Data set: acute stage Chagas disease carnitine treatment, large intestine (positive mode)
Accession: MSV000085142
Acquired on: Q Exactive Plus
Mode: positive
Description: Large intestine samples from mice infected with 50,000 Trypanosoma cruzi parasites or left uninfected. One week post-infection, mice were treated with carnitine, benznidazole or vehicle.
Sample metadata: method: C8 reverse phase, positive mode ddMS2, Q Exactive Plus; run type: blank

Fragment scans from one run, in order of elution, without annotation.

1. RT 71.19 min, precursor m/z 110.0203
strong (>30%): 77.9992 87.0044
medium (5-30%): 69.0453
weak (<5%): 68.0499 72.9375 90.9481 93.0451 96.0092 99.0135 110.0200

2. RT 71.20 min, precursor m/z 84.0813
strong (>30%): 84.0811
medium (5-30%): 56.0501
weak (<5%): 55.0549 57.0535 67.0547 69.0577 82.0657

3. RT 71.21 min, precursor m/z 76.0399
strong (>30%): 58.0658 59.0372 76.0397
medium (5-30%): 58.0294
weak (<5%): 56.0501 59.0734 72.1186

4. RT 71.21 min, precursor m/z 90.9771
strong (>30%): 73.0845
medium (5-30%): 65.0391

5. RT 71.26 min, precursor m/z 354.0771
strong (>30%): 132.9871 244.0784 354.0763
medium (5-30%): 62.9823 104.0082 104.9924 146.0190 216.0234 226.0687 336.0655

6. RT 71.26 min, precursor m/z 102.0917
strong (>30%): 56.9655 70.0131 79.0183
medium (5-30%): 61.0079 88.0234 102.0914
weak (<5%): 58.0658 60.0814 84.0812

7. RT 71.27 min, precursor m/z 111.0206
strong (>30%): 88.0046
medium (5-30%): 56.9655 78.9994 79.0182 97.0097
weak (<5%): 57.9353 60.0450 70.0654 83.0606 111.0199

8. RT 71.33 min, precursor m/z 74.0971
strong (>30%): 56.0502 74.0969
medium (5-30%): 57.0342
weak (<5%): 57.0454 57.0704 70.0656

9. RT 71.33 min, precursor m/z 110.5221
strong (>30%): 87.0044 88.0046
medium (5-30%): 56.9655 60.0451 69.0453 77.9993 78.9994 79.0183 97.0098
weak (<5%): 83.0608

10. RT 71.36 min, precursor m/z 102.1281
strong (>30%): 56.9654 70.0131 79.0183
medium (5-30%): 61.0079 88.0235 102.1279
weak (<5%): 58.0658 60.0813 74.0970 84.0811

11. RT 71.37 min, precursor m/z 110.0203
strong (>30%): 77.9992 87.0044
medium (5-30%): 69.0452
weak (<5%): 68.0500 68.9939 72.9377 83.0608 90.9478 96.0094 110.0201

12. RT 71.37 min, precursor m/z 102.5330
strong (>30%): 56.9655 70.0131 79.0183
medium (5-30%): 59.0609
weak (<5%): 58.0659 60.0812 61.0078 72.0813 74.0968 88.0234

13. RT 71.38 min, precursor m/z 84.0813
strong (>30%): 84.0812
medium (5-30%): 56.0502
weak (<5%): 55.0549 57.0535 67.0548 69.9043 82.0656

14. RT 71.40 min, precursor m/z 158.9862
strong (>30%): 58.9611 76.9334 90.9770 97.9916 116.0019 117.9596
medium (5-30%): 56.9655 76.9285 115.0469 136.0079

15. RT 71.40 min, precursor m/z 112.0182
strong (>30%): 89.0023
medium (5-30%): 69.0453 79.9970 88.0046 95.0242 98.0075 112.0181
weak (<5%): 56.9654 68.0081 70.0656

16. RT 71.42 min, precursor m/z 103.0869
strong (>30%): 56.9654 59.0610
medium (5-30%): 58.9614 68.0121 70.0131 79.0183 80.0162 85.0763 91.0280
weak (<5%): 59.0068

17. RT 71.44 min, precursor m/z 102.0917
strong (>30%): 56.9655 70.0131 79.0183
medium (5-30%): 61.0080 88.0234 102.0917
weak (<5%): 58.0658 60.0815 74.0971 85.0287

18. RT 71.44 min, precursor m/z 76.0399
strong (>30%): 58.0658 59.0372 76.0398
medium (5-30%): 58.0294
weak (<5%): 56.0501 59.7254

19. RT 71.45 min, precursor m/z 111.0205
strong (>30%): 88.0046
medium (5-30%): 56.9654 60.0451 78.9993 79.0181 97.0098
weak (<5%): 57.9354 70.0658 83.0607 111.0204

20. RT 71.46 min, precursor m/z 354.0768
strong (>30%): 132.9871 244.0784 354.0762
medium (5-30%): 62.9823 104.0084 104.9925 146.0186 216.0237 226.0686 336.0655

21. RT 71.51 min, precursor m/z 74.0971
strong (>30%): 56.0502 74.0969
medium (5-30%): 57.0342
weak (<5%): 57.0454 57.0705 70.0657

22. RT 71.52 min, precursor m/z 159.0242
strong (>30%): 58.9611 76.9334 90.9770 97.9916 116.0019 117.9596
medium (5-30%): 56.9654 76.9284 134.0125 136.0080

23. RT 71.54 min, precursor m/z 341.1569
strong (>30%): 341.1561
medium (5-30%): 213.0723 237.1089 299.1086
weak (<5%): 57.0704 62.9823 64.9780 177.9092 195.0622 273.1045

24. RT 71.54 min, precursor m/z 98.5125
strong (>30%): 56.9655
medium (5-30%): 56.0501 57.0455 58.0294 70.0657 81.0452 82.0656
weak (<5%): 54.0344 58.0657 71.0608

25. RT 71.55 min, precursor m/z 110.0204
strong (>30%): 77.9992 87.0044
medium (5-30%): 69.0453 96.0096
weak (<5%): 68.9938 72.9374 83.0608 90.9482 93.0450 110.0201

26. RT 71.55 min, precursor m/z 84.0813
strong (>30%): 84.0811
medium (5-30%): 56.0502
weak (<5%): 55.0549 57.0534 67.0548

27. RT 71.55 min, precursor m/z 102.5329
strong (>30%): 56.9654 70.0131 79.0184
weak (<5%): 58.0659 59.0610 60.0813 61.0079 74.0970 85.0126 88.0235

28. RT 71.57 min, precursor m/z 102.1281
strong (>30%): 56.9654 70.0131 79.0183
medium (5-30%): 61.0080 88.0236 102.1280
weak (<5%): 58.0656 72.0812 74.0605 74.0968

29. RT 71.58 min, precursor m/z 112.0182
strong (>30%): 89.0023
medium (5-30%): 69.0453 79.9970 95.0243 98.0075 112.0182
weak (<5%): 56.9654 70.0657 88.0045 94.0402

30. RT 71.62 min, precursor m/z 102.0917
strong (>30%): 56.9654 70.0131 79.0183
medium (5-30%): 61.0079 88.0232 102.0916
weak (<5%): 60.0814 69.8777 69.8818 72.0812

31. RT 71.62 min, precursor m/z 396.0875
strong (>30%): 104.9925 216.0238 336.0655 396.0862
medium (5-30%): 62.9824 104.0084 132.9872 144.0390 286.0886
weak (<5%): 172.0345

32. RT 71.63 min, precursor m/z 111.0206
strong (>30%): 88.0046
medium (5-30%): 56.9655 60.0451 78.9994 79.0185 97.0098
weak (<5%): 70.0355 70.0657 83.0607 111.0206

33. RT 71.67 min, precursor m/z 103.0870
strong (>30%): 56.9655 59.0610
medium (5-30%): 58.9615 70.0131 71.0111 79.0184 80.0163 82.0227
weak (<5%): 60.0450 100.0246

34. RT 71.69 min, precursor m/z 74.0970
strong (>30%): 56.0502 74.0969
medium (5-30%): 57.0342
weak (<5%): 57.0454 57.0705 70.0655

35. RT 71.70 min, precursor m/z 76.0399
strong (>30%): 58.0658 59.0372 76.0398
medium (5-30%): 58.0294
weak (<5%): 56.0502 56.8529 59.0737 68.1985 71.5203 71.5236

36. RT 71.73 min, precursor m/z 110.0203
strong (>30%): 77.9992 87.0044
medium (5-30%): 69.0452
weak (<5%): 68.0500 72.9375 90.9482 92.0499 96.0093 99.0137 110.0204

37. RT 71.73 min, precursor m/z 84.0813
strong (>30%): 84.0812
medium (5-30%): 56.0502
weak (<5%): 55.0550 57.0536 67.0548

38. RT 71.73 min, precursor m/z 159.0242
strong (>30%): 58.9611 76.9334 90.9769 97.9916 116.0019 117.9596
medium (5-30%): 56.9655 115.0471 134.0121 136.0082

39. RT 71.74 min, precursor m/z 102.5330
strong (>30%): 56.9655 70.0131 79.0184
medium (5-30%): 59.0609 61.0079
weak (<5%): 58.0658 74.0970 81.0552 88.0235 94.0095

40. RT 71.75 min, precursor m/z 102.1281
strong (>30%): 56.9654 70.0131 79.0183
medium (5-30%): 61.0079 102.1279
weak (<5%): 58.0658 72.0812 88.0237

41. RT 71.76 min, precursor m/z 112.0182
strong (>30%): 89.0023
medium (5-30%): 69.0453 79.9970 88.0047 95.0243 98.0075 112.0180
weak (<5%): 70.0657 84.0813 94.0403

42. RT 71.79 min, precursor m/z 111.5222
strong (>30%): 88.0046 89.0022
medium (5-30%): 56.9654 60.0450 68.0082 69.0452 78.9995 95.0242 97.0098 98.0077

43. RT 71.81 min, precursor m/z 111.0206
strong (>30%): 88.0046
medium (5-30%): 56.9654 60.0449 78.9993 79.0183 97.0097
weak (<5%): 70.0657 83.0607 98.9615 111.0203

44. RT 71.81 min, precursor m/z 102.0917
strong (>30%): 56.9654 70.0131 79.0183
medium (5-30%): 61.0080 88.0236
weak (<5%): 58.0658 72.0812 84.0812 102.0915

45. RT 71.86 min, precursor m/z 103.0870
strong (>30%): 56.9654 59.0610
medium (5-30%): 58.9614 70.0131 79.0182 80.0162 91.0277
weak (<5%): 71.0111 82.0227 88.0235

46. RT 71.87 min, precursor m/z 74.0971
strong (>30%): 56.0502 74.0969
medium (5-30%): 57.0342
weak (<5%): 57.0453 57.0705 70.0655

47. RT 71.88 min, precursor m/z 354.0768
strong (>30%): 132.9871 244.0785 354.0763
medium (5-30%): 62.9823 104.0084 104.9925 146.0186 216.0237 226.0679 336.0667

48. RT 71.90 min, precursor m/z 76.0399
strong (>30%): 58.0658 59.0372 76.0398
medium (5-30%): 58.0294
weak (<5%): 56.0501 69.3384 72.2154 72.2197

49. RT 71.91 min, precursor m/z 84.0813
strong (>30%): 84.0812
medium (5-30%): 56.0501
weak (<5%): 55.0549 57.0534 67.0548 82.0657

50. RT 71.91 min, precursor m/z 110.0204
strong (>30%): 77.9992 87.0044
medium (5-30%): 69.0452
weak (<5%): 68.0500 68.9939 72.9375 90.9480 93.0451 96.0095 110.0203

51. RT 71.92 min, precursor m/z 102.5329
strong (>30%): 56.9655 70.0130 79.0183
weak (<5%): 58.0657 59.0610 61.0078 68.0849 68.0913 74.0968 88.0232

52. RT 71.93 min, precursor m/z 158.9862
strong (>30%): 58.9611 76.9334 90.9770 97.9916 116.0020 117.9596
medium (5-30%): 115.0469 117.9976 134.0124 136.0080

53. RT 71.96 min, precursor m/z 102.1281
strong (>30%): 56.9654 70.0131 79.0183
medium (5-30%): 61.0079 88.0237 102.1280
weak (<5%): 60.0811 72.0813 91.0275

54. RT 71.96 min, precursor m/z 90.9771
strong (>30%): 73.0845
medium (5-30%): 56.9654 65.0391

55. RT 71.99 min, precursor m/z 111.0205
strong (>30%): 88.0046
medium (5-30%): 56.9654 60.0451 78.9993 79.0183 97.0098
weak (<5%): 68.0080 70.0130 83.0608 111.0203

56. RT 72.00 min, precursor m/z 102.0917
strong (>30%): 56.9654 70.0131 79.0183
medium (5-30%): 61.0078
weak (<5%): 60.0450 60.0814 70.9602 70.9638 88.0233 102.0916

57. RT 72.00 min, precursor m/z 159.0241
strong (>30%): 58.9611 76.9335 90.9770 97.9915 116.0019 117.9596
medium (5-30%): 56.9654 115.0469 134.0122 136.0079

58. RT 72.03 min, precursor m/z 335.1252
strong (>30%): 335.1222
medium (5-30%): 56.9654 64.9778 91.0548 266.8976 275.0955
weak (<5%): 103.9637 181.9102 190.8365 198.9121

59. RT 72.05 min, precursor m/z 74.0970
strong (>30%): 56.0501 74.0969
medium (5-30%): 57.0341
weak (<5%): 57.0454 57.0705 70.0655

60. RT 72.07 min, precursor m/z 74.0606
strong (>30%): 56.0501 57.0341 74.0605
medium (5-30%): 57.0454
weak (<5%): 57.0705 70.0295 70.0655

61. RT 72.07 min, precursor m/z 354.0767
strong (>30%): 132.9870 244.0784 354.0760
medium (5-30%): 62.9824 104.0083 104.9924 146.0188 216.0237 226.0689 336.0657

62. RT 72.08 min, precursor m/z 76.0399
strong (>30%): 58.0658 59.0372 76.0397
medium (5-30%): 58.0294
weak (<5%): 56.0500 59.0737 71.5833

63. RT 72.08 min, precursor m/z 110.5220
strong (>30%): 87.0044 88.0045
medium (5-30%): 56.9654 60.0450 69.0453 77.9992 78.9993 79.0183 97.0098
weak (<5%): 83.0608

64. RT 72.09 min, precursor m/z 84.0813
strong (>30%): 84.0811
medium (5-30%): 56.0501
weak (<5%): 55.0549 57.0535 67.0547 82.0656

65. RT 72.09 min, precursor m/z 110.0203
strong (>30%): 77.9992 87.0044
medium (5-30%): 69.0452
weak (<5%): 68.0500 68.9939 72.9376 90.9480 96.0093 99.0136 110.0201

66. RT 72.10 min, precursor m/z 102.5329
strong (>30%): 56.9654 79.0183
medium (5-30%): 59.0610 69.9690 69.9731 70.0130
weak (<5%): 60.0814 61.0079 74.0969 88.0236

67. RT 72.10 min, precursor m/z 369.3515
strong (>30%): 81.0703 95.0858 109.1014 147.1164 161.1324 369.3493
medium (5-30%): 67.0547 105.0699 107.0855 135.1164

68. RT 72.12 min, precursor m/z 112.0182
strong (>30%): 89.0023
medium (5-30%): 69.0452 79.9970 95.0243 98.0075 112.0182
weak (<5%): 56.9654 70.0655 88.0047 94.0404

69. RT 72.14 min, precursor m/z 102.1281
strong (>30%): 56.9654 70.0131 79.0183
medium (5-30%): 61.0080 88.0235 102.1280
weak (<5%): 74.0969 84.0815 85.0287

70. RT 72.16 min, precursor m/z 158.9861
strong (>30%): 58.9611 76.9333 90.9769 97.9915 116.0019 117.9596
medium (5-30%): 56.9654 115.0469 134.0123 136.0078

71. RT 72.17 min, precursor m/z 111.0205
strong (>30%): 88.0046
medium (5-30%): 56.9655 60.0450 78.9993 79.0185 97.0098
weak (<5%): 68.0081 70.0129 83.0607 111.0205

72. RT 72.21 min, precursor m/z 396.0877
strong (>30%): 104.9925 216.0241 336.0656 396.0869
medium (5-30%): 62.9824 70.9420 104.0082 132.9870 144.0397 172.0338

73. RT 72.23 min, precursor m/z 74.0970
strong (>30%): 56.0502 74.0969
medium (5-30%): 57.0342
weak (<5%): 57.0454 57.0705 70.0656

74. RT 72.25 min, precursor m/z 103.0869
strong (>30%): 56.9654 59.0610
medium (5-30%): 58.9614 60.0449 70.0130 79.0183 80.0162 91.0281
weak (<5%): 59.0068 80.0347

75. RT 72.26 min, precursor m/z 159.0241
strong (>30%): 58.9610 76.9333 90.9769 97.9915 116.0019 117.9595
medium (5-30%): 56.9654 94.9437 134.0124 136.0081

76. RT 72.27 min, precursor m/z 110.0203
strong (>30%): 77.9992 87.0043
medium (5-30%): 69.0452
weak (<5%): 68.0501 72.9375 83.0609 90.9480 93.0451 96.0094 110.0202

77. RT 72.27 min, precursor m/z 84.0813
strong (>30%): 84.0811
medium (5-30%): 56.0501
weak (<5%): 55.0549 57.0535 67.0547 82.0655

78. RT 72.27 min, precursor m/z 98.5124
strong (>30%): 56.9654
medium (5-30%): 56.0502 57.0454 58.0293 70.0657 71.0610 81.0453 82.0655
weak (<5%): 55.0548 58.0658

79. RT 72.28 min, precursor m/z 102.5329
strong (>30%): 56.9654 70.0131 79.0183
medium (5-30%): 59.0610 88.0233
weak (<5%): 60.0813 61.0078 74.0969 95.0537

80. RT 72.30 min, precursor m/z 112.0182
strong (>30%): 89.0023
medium (5-30%): 69.0453 79.9970 88.0046 95.0242 98.0075 112.0180
weak (<5%): 56.9655 70.0656 95.0607

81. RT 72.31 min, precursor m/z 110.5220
strong (>30%): 87.0044 88.0046
medium (5-30%): 56.9655 60.0451 69.0453 77.9992 78.9993 79.0183 97.0098
weak (<5%): 83.0608

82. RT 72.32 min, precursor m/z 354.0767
strong (>30%): 132.9871 244.0786 354.0760
medium (5-30%): 62.9823 104.0083 104.9924 146.0193 216.0239 226.0681 336.0654

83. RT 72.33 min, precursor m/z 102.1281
strong (>30%): 56.9655 70.0131 79.0184
medium (5-30%): 61.0080 88.0234 102.1280
weak (<5%): 58.0656 71.0096 84.0811

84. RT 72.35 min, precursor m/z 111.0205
strong (>30%): 88.0046
medium (5-30%): 56.9654 60.0450 78.9994 79.0184 97.0097
weak (<5%): 68.0080 69.0451 83.0607 111.0206

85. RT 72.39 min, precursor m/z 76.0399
strong (>30%): 58.0658 59.0372 76.0398
medium (5-30%): 58.0294
weak (<5%): 56.0501 59.0734

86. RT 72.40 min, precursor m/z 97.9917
strong (>30%): 56.9654
weak (<5%): 56.0501 57.0453 70.0656 81.0452

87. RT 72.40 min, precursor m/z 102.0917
strong (>30%): 56.9654 70.0131 79.0183
medium (5-30%): 61.0079 88.0235 102.0917
weak (<5%): 60.0814 72.0813 74.0968 84.0811

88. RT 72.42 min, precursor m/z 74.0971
strong (>30%): 56.0502 74.0969
medium (5-30%): 57.0342
weak (<5%): 57.0454 57.0706 69.9045 70.0658

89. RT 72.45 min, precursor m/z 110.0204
strong (>30%): 77.9992 87.0044
medium (5-30%): 69.0453
weak (<5%): 68.0500 68.9940 72.9376 90.9480 93.0450 96.0096 110.0202

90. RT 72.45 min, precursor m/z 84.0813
strong (>30%): 84.0812
medium (5-30%): 56.0502
weak (<5%): 55.0549 57.0535 67.0548 82.0656

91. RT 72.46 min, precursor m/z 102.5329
strong (>30%): 56.9655 70.0130 79.0184
medium (5-30%): 59.0609 88.0236
weak (<5%): 52.0748 61.0077 71.9836 72.8974 74.0969

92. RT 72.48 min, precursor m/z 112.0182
strong (>30%): 89.0023
medium (5-30%): 69.0452 79.9971 88.0045 95.0242 98.0075 112.0180
weak (<5%): 56.9655 70.0656 94.0402

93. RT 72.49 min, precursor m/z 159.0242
strong (>30%): 58.9611 76.9334 90.9770 97.9916 116.0020 117.9596
medium (5-30%): 76.9285 134.0123 135.9703 136.0080

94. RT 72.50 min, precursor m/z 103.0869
strong (>30%): 56.9655 59.0610
medium (5-30%): 58.9614 70.0132 79.0184 80.0164
weak (<5%): 68.0121 71.0112 86.0604 91.0279

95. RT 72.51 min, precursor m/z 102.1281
strong (>30%): 56.9655 70.0131 79.0184
medium (5-30%): 61.0079 88.0236 102.1278

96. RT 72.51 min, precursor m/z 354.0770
strong (>30%): 132.9871 244.0784 354.0764
medium (5-30%): 62.9824 104.0087 104.9926 146.0188 216.0234 226.0686 336.0648

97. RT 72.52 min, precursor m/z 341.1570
strong (>30%): 341.1563
medium (5-30%): 64.9779 213.0735 237.1094
weak (<5%): 62.9822 71.0726 195.0634 261.7924 273.1799 299.1109

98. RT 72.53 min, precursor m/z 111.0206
strong (>30%): 88.0046
medium (5-30%): 56.9653 60.0451 78.9994 79.0184 97.0098
weak (<5%): 70.0131 70.0655 77.0132 111.0201

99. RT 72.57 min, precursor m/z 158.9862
strong (>30%): 58.9611 76.9334 90.9770 97.9916 116.0020 117.9596
medium (5-30%): 94.9439 115.0471 134.0123 136.0079

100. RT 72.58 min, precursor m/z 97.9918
strong (>30%): 56.9654
medium (5-30%): 70.0657
weak (<5%): 56.0501 57.0454 80.0498 81.0452
